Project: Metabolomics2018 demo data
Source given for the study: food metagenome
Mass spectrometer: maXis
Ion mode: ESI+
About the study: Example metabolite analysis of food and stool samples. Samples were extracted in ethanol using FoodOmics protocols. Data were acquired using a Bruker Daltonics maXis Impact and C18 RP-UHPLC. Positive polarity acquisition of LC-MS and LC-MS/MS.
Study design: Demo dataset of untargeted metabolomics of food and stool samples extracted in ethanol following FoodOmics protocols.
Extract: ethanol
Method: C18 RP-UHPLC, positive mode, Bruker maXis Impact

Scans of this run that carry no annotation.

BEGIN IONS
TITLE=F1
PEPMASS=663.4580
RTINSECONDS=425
343.225 100
344.227 26
345.226 3
622.022 12
END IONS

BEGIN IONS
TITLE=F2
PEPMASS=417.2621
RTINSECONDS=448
95.087 5
107.085 6
109.101 7
121.101 10
135.118 5
149.131 10
163.150 6
181.124 5
187.145 6
199.149 8
315.232 12
323.273 6
357.241 8
359.293 18
397.243 7
415.256 13
417.262 100
END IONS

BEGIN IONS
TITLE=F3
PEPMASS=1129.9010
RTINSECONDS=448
135.116 1
149.132 2
151.149 1
163.149 2
169.123 2
177.164 2
181.123 1
191.179 1
195.138 2
205.195 1
209.154 2
223.170 2
237.185 2
245.227 2
249.185 2
263.201 2
277.217 1
323.274 4
341.284 13
342.288 3
359.295 100
360.298 25
361.302 3
699.571 1
735.592 2
753.603 2
END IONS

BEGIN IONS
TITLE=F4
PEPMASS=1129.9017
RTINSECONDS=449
135.117 1
137.133 1
149.132 4
151.112 1
163.150 3
169.124 3
177.160 1
191.179 2
195.138 3
203.180 2
205.194 1
209.156 2
223.170 3
235.173 2
237.186 2
245.224 2
249.186 3
263.200 3
277.215 1
323.272 5
341.284 12
342.287 3
359.295 100
360.299 26
361.301 3
699.574 1
END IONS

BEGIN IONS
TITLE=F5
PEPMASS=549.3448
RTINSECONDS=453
128.107 2
180.103 13
181.104 1
229.171 2
257.165 100
258.126 1
258.169 17
259.168 1
END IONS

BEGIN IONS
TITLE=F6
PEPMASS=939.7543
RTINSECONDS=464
323.249 3
339.220 12
345.239 5
357.231 42
358.238 8
359.231 2
375.242 22
376.242 3
639.487 100
640.491 32
641.490 9
END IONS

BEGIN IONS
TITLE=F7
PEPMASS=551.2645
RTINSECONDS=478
413.226 2
423.256 2
451.249 4
495.273 5
496.292 3
508.250 3
523.272 35
524.273 12
525.278 2
536.243 5
551.267 100
END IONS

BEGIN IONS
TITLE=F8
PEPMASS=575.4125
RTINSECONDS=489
337.198 5
573.314 6
575.413 100
END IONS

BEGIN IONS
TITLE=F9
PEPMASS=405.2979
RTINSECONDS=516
319.196 20
320.195 7
337.205 100
338.208 13
355.214 13
403.284 31
405.301 23
END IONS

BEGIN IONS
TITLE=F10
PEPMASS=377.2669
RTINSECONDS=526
105.071 5
109.102 11
113.060 21
121.103 7
131.085 6
145.101 7
147.118 8
159.118 7
295.264 10
377.267 100
END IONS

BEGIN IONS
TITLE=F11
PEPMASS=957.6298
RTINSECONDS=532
180.101 8
319.205 3
343.159 1
343.201 4
385.214 2
403.224 6
438.336 2
456.345 10
457.349 4
470.265 11
471.274 3
480.347 100
481.352 35
482.352 5
498.360 3
540.369 17
541.372 6
577.432 4
581.431 21
582.433 6
583.437 1
595.273 3
595.349 90
596.353 33
597.352 7
598.356 2
605.429 17
606.434 8
607.438 2
623.452 3
665.449 16
666.456 8
667.461 1
772.531 3
897.618 3
898.620 2
END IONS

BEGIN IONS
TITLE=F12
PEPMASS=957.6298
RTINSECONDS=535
162.091 2
180.103 12
194.120 3
218.120 2
305.187 2
319.200 2
343.203 5
403.223 7
404.229 2
438.340 2
456.350 10
457.342 3
470.269 12
471.234 2
480.349 100
481.350 34
482.357 7
498.368 5
540.368 23
541.376 6
542.376 2
577.434 4
581.432 21
582.431 7
595.349 76
596.351 32
597.351 4
605.431 16
606.435 5
623.442 2
665.452 18
666.453 11
772.518 4
897.607 4
END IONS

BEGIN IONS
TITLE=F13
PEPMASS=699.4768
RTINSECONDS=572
699.476 100
699.577 5
699.972 62
END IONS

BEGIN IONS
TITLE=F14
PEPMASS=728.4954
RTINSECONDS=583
184.070 3
505.324 4
728.496 100
END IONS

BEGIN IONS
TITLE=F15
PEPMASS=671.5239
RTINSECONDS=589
95.087 8
109.101 5
121.099 4
125.098 5
145.101 5
147.118 6
149.132 6
161.132 4
175.150 7
201.163 5
215.177 10
227.144 6
245.152 16
246.161 5
261.188 4
279.226 4
309.256 36
310.261 13
337.253 27
338.256 6
355.187 4
355.263 100
356.269 30
357.274 14
358.284 10
373.273 9
635.495 6
646.922 7
669.427 72
669.932 56
END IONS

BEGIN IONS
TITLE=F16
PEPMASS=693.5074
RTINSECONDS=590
282.282 19
283.284 9
313.271 5
355.267 7
693.509 100
END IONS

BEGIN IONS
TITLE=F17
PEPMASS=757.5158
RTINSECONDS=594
184.073 100
185.076 7
186.127 2
284.818 3
447.295 2
755.436 3
757.516 72
END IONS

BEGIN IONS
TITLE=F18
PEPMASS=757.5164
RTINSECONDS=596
140.069 2
184.073 89
185.079 6
505.328 2
755.453 3
757.517 100
END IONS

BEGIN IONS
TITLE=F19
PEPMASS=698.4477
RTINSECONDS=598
87.043 6
675.455 6
675.937 4
676.440 5
695.517 5
696.519 6
698.449 100
END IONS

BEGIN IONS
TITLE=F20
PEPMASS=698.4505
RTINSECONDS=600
475.300 5
573.492 7
675.446 8
695.524 13
696.517 6
698.448 100
END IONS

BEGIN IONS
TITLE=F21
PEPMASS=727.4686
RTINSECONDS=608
591.376 4
599.501 3
704.462 5
704.972 4
705.465 4
727.471 100
END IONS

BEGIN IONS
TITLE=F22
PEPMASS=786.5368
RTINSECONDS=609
117.093 2
184.073 69
185.072 3
233.180 2
447.290 2
737.503 2
784.583 6
786.540 100
END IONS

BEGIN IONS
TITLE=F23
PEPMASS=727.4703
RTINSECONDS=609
184.073 7
229.146 4
704.462 4
727.469 100
END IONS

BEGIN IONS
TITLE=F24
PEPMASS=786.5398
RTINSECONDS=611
125.001 2
184.074 100
185.075 6
447.293 2
563.372 3
784.594 5
786.536 82
END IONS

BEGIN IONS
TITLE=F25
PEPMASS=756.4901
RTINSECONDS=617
184.074 54
344.296 3
417.247 6
475.290 3
591.376 3
733.492 4
733.992 5
756.491 100
END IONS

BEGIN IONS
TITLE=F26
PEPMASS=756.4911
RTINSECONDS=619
184.075 49
734.002 4
756.490 100
END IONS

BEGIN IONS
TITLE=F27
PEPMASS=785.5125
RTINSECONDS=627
87.045 4
184.074 58
185.079 5
284.813 4
359.205 3
475.288 3
591.377 4
649.398 3
762.523 5
763.011 7
765.505 3
785.513 100
END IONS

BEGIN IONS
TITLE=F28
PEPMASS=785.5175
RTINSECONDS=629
184.074 56
185.079 3
284.817 4
417.241 4
475.294 3
533.332 4
591.370 5
763.006 4
763.514 3
785.511 100
END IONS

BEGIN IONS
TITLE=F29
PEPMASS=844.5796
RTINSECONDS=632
117.092 2
186.128 3
233.174 2
447.295 2
505.335 3
563.380 2
621.419 4
673.478 2
679.466 2
737.504 2
843.070 2
844.580 100
END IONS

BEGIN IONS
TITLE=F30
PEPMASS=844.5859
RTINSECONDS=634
117.095 3
157.102 2
157.123 2
215.146 2
389.249 4
447.296 3
448.295 2
505.332 2
563.370 2
679.470 3
844.578 100
END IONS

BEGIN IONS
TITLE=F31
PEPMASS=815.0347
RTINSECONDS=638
87.045 4
417.242 3
533.329 4
591.368 3
649.414 4
707.457 2
791.542 2
815.035 100
END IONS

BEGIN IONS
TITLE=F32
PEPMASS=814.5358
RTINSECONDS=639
87.044 4
184.073 4
190.903 3
337.111 2
417.250 3
591.363 3
649.402 3
792.025 3
814.534 100
END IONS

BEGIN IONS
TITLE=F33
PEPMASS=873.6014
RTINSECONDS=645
117.092 2
175.135 2
186.126 3
215.143 2
389.251 3
447.309 3
505.332 2
563.374 4
679.454 3
680.462 2
737.500 3
873.601 100
END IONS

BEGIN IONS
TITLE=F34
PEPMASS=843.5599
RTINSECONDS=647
87.043 4
200.124 2
417.248 4
475.287 4
476.296 3
533.330 5
591.369 4
649.412 3
675.497 2
707.451 2
765.492 2
820.564 2
843.554 100
END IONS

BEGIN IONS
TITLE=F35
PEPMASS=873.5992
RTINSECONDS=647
157.122 2
190.897 2
389.251 3
447.290 2
505.327 4
621.424 5
679.470 2
795.541 2
873.601 100
END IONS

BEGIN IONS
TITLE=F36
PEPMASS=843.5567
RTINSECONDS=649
87.043 4
200.119 2
337.103 2
417.249 2
475.289 5
533.342 2
591.366 2
675.495 3
677.515 3
707.455 3
765.493 3
766.505 3
821.048 2
823.546 3
843.554 100
END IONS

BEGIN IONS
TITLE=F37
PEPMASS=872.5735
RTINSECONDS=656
87.044 3
417.246 4
475.287 6
533.332 3
707.456 5
765.502 2
766.495 3
823.538 3
849.586 4
870.595 2
872.576 100
END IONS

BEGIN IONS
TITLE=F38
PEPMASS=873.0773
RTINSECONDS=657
87.045 3
200.121 2
417.256 2
475.284 3
533.330 2
591.372 5
649.414 3
701.508 2
707.454 2
708.451 2
765.496 3
766.496 2
870.104 3
873.076 100
END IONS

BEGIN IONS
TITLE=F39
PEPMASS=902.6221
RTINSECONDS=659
117.093 3
157.099 2
157.124 2
273.180 2
447.298 4
505.330 2
564.376 2
679.450 2
902.623 100
END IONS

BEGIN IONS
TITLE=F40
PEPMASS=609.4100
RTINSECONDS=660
280.264 5
380.247 5
389.249 5
606.425 4
609.411 100
END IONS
